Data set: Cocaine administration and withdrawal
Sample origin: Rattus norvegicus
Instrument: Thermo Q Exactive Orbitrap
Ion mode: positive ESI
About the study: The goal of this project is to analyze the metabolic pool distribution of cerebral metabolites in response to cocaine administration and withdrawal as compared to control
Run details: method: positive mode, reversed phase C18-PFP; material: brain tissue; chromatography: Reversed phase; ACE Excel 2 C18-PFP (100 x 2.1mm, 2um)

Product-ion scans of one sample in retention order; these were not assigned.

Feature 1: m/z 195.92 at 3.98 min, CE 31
163.87 100
177.04 5
178.06 5

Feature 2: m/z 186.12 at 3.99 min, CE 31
88.09 94
110.09 88
111.09 11
123.11 7
126.13 6
138.10 7
139.11 18
140.11 12
141.03 6
143.13 7
149.19 6
151.07 5
153.04 11
154.03 11
155.07 4
157.08 20
158.12 7
167.08 100
168.12 31
169.02 41
170.05 10

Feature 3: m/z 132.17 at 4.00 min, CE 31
86.25 100

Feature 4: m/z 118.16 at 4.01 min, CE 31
72.11 100

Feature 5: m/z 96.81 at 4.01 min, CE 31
55.18 77
67.10 9
69.07 100
79.16 86
97.12 6

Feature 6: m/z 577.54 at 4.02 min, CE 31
177.08 6
199.12 7
207.57 6
221.14 16
229.61 18
243.13 9
251.71 22
265.08 8
273.69 22
295.43 17
309.12 4
317.41 10
339.43 5
397.08 5
471.48 5
515.56 5
524.89 19
537.95 5
546.92 21
560.31 100

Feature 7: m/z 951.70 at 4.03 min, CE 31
538.02 73
541.33 8
628.07 34
637.05 100
669.29 7
684.54 7
693.60 38
725.41 20
734.30 11
790.76 45
791.49 12
881.07 6
882.10 6
889.86 20
895.33 7
898.19 25
907.19 53
912.25 20
913.26 6
936.58 6
939.23 6
940.02 8

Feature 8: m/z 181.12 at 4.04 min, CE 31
133.14 62
134.16 100
135.19 24
148.97 37
162.09 4
163.10 6

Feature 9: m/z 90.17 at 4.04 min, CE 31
61.17 27
62.05 81
72.08 100
73.05 4

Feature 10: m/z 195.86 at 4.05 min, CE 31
134.16 58
135.12 37
136.13 7
151.11 14
163.28 26
163.97 100
177.06 9
178.07 9

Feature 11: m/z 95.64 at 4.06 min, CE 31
67.21 100
68.18 23
86.14 13

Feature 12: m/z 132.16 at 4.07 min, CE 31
86.11 100

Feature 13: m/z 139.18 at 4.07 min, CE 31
69.06 100
83.09 10
95.06 7
97.18 5
107.09 5
121.08 39
139.10 5

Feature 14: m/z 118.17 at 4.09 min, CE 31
72.12 100

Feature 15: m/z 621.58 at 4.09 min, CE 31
198.98 10
207.57 12
221.10 25
229.56 26
243.10 17
251.54 30
265.00 15
273.49 28
295.63 25
309.01 11
317.61 15
339.62 14
353.06 9
449.20 8
471.53 8
493.84 9
537.71 9
559.68 14
568.80 29
590.91 35
604.07 100
604.75 33

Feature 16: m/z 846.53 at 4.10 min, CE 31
538.01 83
637.01 100
721.73 24
722.83 21
731.09 28
763.92 50
771.42 31
776.58 24
778.80 21
789.85 22
794.37 77
796.24 26
801.41 20
812.47 23
826.12 31
828.20 36
829.44 34
830.47 53
831.14 20
832.74 37
833.86 65
834.91 64

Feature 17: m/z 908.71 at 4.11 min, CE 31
538.07 32
579.26 7
624.26 4
636.91 14
637.67 12
693.62 8
707.21 23
708.13 5
738.51 33
795.25 26
834.74 57
840.65 100

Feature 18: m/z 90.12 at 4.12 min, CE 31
57.12 4
61.01 15
61.94 88
72.12 100
73.19 5
90.19 5

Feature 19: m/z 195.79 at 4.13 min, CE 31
134.16 45
135.10 22
136.13 4
151.16 5
163.29 29
163.96 100
177.08 16
178.07 12

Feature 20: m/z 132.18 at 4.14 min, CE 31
86.15 100

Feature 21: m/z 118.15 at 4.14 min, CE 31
72.12 100

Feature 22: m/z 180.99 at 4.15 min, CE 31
132.34 4
133.17 60
134.14 100
135.13 19
148.96 26
162.04 4
163.07 7

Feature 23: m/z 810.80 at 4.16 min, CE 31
495.01 17
594.24 8
643.48 7
680.99 6
721.61 4
730.51 4
739.48 7
745.62 100
779.15 7
795.26 15
797.28 9
799.78 4

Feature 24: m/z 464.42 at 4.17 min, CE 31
453.00 100

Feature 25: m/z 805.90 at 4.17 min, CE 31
512.35 5
577.80 11
631.45 21
634.34 9
707.28 7
721.04 6
724.57 18
744.75 10
756.19 6
761.60 4
762.22 100
763.44 9
764.51 4
794.51 5

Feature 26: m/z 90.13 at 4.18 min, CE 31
60.66 9
61.86 100
72.09 95
90.07 5

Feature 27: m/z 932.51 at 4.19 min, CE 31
537.90 14
538.51 6
637.02 38
660.30 6
670.53 4
707.21 21
738.59 52
759.41 7
795.08 20
858.68 59
864.56 100
865.50 11

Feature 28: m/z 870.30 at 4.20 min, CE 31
523.43 12
566.29 10
582.34 17
740.18 28
741.21 11
762.11 20
766.86 100
767.86 13
778.46 13
791.38 18
792.20 10
814.03 9
816.53 12
817.31 8
818.54 15
836.70 17
837.52 10
840.48 9
842.25 13
855.14 13
856.04 27
857.25 11

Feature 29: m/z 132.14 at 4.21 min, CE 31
86.12 100

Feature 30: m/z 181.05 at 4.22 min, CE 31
132.33 5
133.15 62
134.14 100
135.08 21
149.02 30
161.99 4
163.05 7

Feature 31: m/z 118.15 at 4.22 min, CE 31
72.10 100

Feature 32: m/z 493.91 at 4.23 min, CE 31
482.32 100

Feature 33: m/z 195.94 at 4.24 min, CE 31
163.88 100
177.07 6
178.05 7
179.07 4

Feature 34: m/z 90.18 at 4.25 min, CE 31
58.49 5
60.52 10
61.45 34
62.11 83
72.09 100
90.12 8

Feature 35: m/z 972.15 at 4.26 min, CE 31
557.78 10
884.03 9
885.07 7
890.10 29
890.91 32
891.85 13
899.30 9
912.58 8
918.60 8
920.98 14
921.87 19
922.71 8
927.23 39
928.08 100
934.52 8
936.40 9
942.84 9
949.49 7
953.39 8
954.34 10
955.32 7
958.85 8

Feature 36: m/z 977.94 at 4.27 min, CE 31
824.68 68
833.58 63
840.25 25
842.43 31
850.84 33
879.16 64
886.27 27
888.30 33
908.85 50
916.46 30
932.71 100
934.16 65
947.70 34
948.67 37
955.83 36
956.56 47
959.34 99
960.67 86
961.67 27
962.34 48
966.04 92
968.35 38

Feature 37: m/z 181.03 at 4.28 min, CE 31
95.10 14
107.09 17
121.21 10
123.15 9
133.12 38
134.17 60
135.13 100
137.26 4
139.12 13
145.13 16
148.97 28
153.16 4
162.25 4
163.12 84

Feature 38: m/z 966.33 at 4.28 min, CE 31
501.28 5
557.80 5
806.42 4
826.47 8
882.96 40
884.83 12
888.31 4
916.63 21
922.51 100
934.50 6

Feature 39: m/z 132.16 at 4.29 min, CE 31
86.10 100

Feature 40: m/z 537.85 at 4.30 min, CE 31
229.70 4
251.51 5
273.61 6
291.09 4
295.40 4
305.90 5
320.46 6
517.40 4
520.20 5
526.30 100

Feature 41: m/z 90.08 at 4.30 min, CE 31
57.08 4
60.44 8
61.87 77
72.06 100
73.13 4
90.23 4

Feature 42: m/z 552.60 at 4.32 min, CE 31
221.10 7
229.65 6
243.04 4
251.61 6
273.51 8
295.51 5
305.80 4
320.63 7
335.29 7
349.78 5
364.41 4
379.12 4
517.52 5
531.97 5
541.05 100

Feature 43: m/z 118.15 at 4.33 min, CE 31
72.10 100

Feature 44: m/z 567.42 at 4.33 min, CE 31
221.10 6
229.50 5
251.56 7
273.64 9
291.21 4
295.40 7
300.07 5
305.95 5
320.48 8
335.21 7
349.87 6
364.57 5
379.20 6
526.13 5
532.16 7
546.68 6
555.76 100

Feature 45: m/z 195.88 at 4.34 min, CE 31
151.04 7
163.32 24
163.96 100
177.05 10
178.09 11
179.16 4

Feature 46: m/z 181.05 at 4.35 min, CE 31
133.14 61
134.12 100
135.18 25
148.98 32
163.13 10

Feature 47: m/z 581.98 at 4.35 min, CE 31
221.12 9
229.60 8
243.10 7
251.65 14
265.09 5
273.55 9
291.18 8
295.55 6
300.32 5
305.78 8
317.47 6
320.47 11
329.63 6
335.06 10
349.89 11
511.15 6
541.01 6
546.58 8
555.78 5
561.42 11
569.82 7
570.43 100

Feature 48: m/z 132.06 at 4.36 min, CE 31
86.22 100

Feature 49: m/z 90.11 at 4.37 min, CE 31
61.43 35
62.12 59
72.02 100
90.22 4

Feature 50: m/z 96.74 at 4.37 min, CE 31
55.16 92
59.38 5
67.23 7
67.97 5
69.03 84
79.07 100

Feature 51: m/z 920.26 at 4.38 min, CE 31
563.41 21
726.45 35
731.38 25
783.54 22
786.46 23
790.03 24
807.14 26
837.79 60
844.35 37
851.50 55
865.46 27
868.80 21
874.96 80
875.77 52
897.43 45
901.23 69
902.96 100
904.86 73
907.68 49
909.00 21
909.80 47
911.56 40

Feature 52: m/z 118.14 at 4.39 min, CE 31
72.08 100

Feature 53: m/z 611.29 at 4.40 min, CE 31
221.22 27
229.55 20
243.06 16
251.38 28
264.97 10
273.60 24
285.37 13
291.25 12
295.47 14
305.65 16
317.49 15
320.36 17
321.07 9
335.17 22
355.09 26
379.04 10
393.68 10
570.63 9
575.98 21
590.71 27
593.33 12
599.73 100

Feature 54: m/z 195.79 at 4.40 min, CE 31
151.05 8
163.85 100
177.06 8
178.05 9

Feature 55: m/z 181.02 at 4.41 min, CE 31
132.21 4
133.12 62
134.14 100
135.10 24
149.00 37
163.11 10

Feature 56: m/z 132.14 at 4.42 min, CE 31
86.10 100

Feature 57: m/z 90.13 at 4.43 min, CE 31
61.21 18
62.01 69
72.11 100

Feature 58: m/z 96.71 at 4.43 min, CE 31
55.13 94
67.14 11
69.13 100
79.04 68

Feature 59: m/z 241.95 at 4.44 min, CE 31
225.09 100

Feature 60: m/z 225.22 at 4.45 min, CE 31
119.22 6
133.15 100
134.17 10
161.13 41
162.18 6
165.09 11
174.19 20
189.07 5
207.08 52
208.16 7
